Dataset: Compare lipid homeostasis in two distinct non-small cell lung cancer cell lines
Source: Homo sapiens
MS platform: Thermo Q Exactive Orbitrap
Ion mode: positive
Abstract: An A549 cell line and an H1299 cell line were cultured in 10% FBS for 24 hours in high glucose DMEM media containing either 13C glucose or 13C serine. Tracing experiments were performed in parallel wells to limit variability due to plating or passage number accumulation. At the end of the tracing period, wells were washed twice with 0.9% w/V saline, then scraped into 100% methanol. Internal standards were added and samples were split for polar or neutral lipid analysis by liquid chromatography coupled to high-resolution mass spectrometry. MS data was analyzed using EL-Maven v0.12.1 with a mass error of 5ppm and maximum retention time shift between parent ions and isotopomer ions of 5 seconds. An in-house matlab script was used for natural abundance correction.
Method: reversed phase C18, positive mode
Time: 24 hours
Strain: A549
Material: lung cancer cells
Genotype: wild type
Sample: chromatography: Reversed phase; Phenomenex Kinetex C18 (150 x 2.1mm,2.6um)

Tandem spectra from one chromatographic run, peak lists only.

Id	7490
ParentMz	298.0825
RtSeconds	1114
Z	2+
  Ion m/z  Relative
  300.061       100
  284.030        18
  282.051         9
  267.999         3
END

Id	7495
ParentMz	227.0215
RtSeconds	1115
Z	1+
  Ion m/z  Relative
  164.056       100
  157.956        79
  144.130        89
   81.070        95
   69.070        98
   56.072        73
   55.054        71
END

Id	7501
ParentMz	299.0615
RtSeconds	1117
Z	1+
  Ion m/z  Relative
  285.027       100
  283.048        44
  271.796         7
  268.995        20
  169.213         9
   73.047        12
END

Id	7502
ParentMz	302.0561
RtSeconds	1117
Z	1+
  Ion m/z  Relative
  202.805       100
  108.031        90
   79.109        84
   63.013        99
END

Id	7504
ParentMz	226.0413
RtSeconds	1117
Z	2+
  Ion m/z  Relative
  230.019        13
  229.020         2
  228.040       100
  226.041         3
   91.054         7
END

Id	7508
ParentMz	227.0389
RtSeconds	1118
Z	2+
  Ion m/z  Relative
  231.016         9
  229.037       100
   95.085         5
   80.403         5
   72.917         5
   71.086         5
   61.915         5
   60.310         5
   58.289         5
   51.965         5
END

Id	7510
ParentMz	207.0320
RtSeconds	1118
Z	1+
  Ion m/z  Relative
  207.032       100
  192.978        13
  191.001        16
  176.985        12
  102.947        12
   94.015        12
END

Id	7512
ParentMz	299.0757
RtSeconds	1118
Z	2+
  Ion m/z  Relative
  301.058       100
  285.027        19
  283.048        12
  268.996         3
   73.047         2
END

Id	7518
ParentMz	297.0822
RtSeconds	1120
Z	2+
  Ion m/z  Relative
  299.061       100
  283.030        18
  281.050        10
  266.998         4
  225.042         2
   91.057         2
   73.047         2
END

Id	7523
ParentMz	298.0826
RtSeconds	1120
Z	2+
  Ion m/z  Relative
  300.061       100
  284.030        18
  282.051         8
  267.998         3
   91.057         2
END

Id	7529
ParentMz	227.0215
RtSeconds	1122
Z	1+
  Ion m/z  Relative
  223.132       100
   94.898        81
END

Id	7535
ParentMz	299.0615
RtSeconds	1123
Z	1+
  Ion m/z  Relative
  297.107         8
  285.028       100
  283.048        60
  275.092         8
  268.996        15
  267.017        15
  227.039         9
   75.044         7
   73.047         9
END

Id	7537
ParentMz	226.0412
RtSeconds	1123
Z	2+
  Ion m/z  Relative
  230.020         9
  229.019         3
  228.040       100
  226.041         3
   91.054         5
END

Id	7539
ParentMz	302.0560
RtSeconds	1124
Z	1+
  Ion m/z  Relative
  222.006        97
  188.147        79
  168.947        94
   79.943       100
   71.994        94
   55.925        80
END

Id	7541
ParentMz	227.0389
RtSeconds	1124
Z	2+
  Ion m/z  Relative
  231.017        13
  229.037       100
  227.038         6
  174.497         4
  153.286         4
  128.030         4
  117.639         4
   83.085         5
   69.070         5
   68.160         4
END

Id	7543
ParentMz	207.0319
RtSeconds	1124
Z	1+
  Ion m/z  Relative
  207.031       100
  192.980        18
  191.002        11
  119.066         8
   91.057        11
   61.077         6
END

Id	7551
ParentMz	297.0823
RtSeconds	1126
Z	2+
  Ion m/z  Relative
  299.061       100
  283.030        20
  281.050        10
  266.998         4
  265.019         2
  225.042         2
   91.057         3
   73.047         3
END

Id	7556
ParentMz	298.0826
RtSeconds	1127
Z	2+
  Ion m/z  Relative
  300.062       100
  284.030        19
  282.051         9
  267.999         4
   91.057         2
END

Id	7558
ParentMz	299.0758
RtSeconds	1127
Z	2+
  Ion m/z  Relative
  301.059       100
  285.027        19
  283.048         8
  268.995         5
  227.040         2
   73.047         3
END

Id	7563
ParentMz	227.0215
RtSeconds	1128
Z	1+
  Ion m/z  Relative
  187.898        52
  109.016        58
   88.967        53
   83.085        53
   69.070       100
   57.070        52
END

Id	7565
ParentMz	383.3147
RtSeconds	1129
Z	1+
  Ion m/z  Relative
  383.320        80
  355.935        14
  155.142        58
  137.132        14
   95.085        70
   85.101        71
   81.070        62
   71.085       100
   67.054        21
   57.070        91
END

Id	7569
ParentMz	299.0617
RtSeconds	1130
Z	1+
  Ion m/z  Relative
  285.028       100
  283.048        48
  268.994        18
  214.891         8
  105.077         9
   89.021         7
   73.047        13
END

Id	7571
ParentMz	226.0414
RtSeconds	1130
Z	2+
  Ion m/z  Relative
  230.019         9
  228.040       100
  226.041         3
   91.054         4
END

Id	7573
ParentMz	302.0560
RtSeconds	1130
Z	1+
  Ion m/z  Relative
  257.918       100
  251.275        75
  215.396        90
  211.590        89
  121.631        73
   97.679        90
   79.284        81
   63.899        76
   60.365        82
   58.574        81
END

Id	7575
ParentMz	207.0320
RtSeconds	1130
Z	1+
  Ion m/z  Relative
  207.031       100
  192.980        14
  191.001        12
  176.985         8
  165.169         8
  157.066         8
   91.057         8
END

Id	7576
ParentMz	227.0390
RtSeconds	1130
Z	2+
  Ion m/z  Relative
  231.017         7
  229.037       100
  227.039         9
  142.637         4
   73.913         4
   71.085         4
   69.070         8
   68.151         4
   63.319         4
END

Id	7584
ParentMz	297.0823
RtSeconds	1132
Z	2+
  Ion m/z  Relative
  299.061       100
  283.030        20
  281.050        11
  266.998         4
  265.019         2
  225.042         3
   91.057         2
   73.047         3
END

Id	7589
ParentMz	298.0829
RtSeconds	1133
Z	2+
  Ion m/z  Relative
  300.061       100
  284.030        17
  282.051         9
  267.999         3
   91.057         2
END

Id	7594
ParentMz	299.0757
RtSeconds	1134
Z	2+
  Ion m/z  Relative
  301.059       100
  285.027        20
  283.048        12
  268.996         3
   91.057         3
END

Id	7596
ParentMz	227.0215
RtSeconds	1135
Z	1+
  Ion m/z  Relative
  223.071        72
  122.990        77
   81.027        78
   69.070       100
   61.026        58
   53.929        58
END
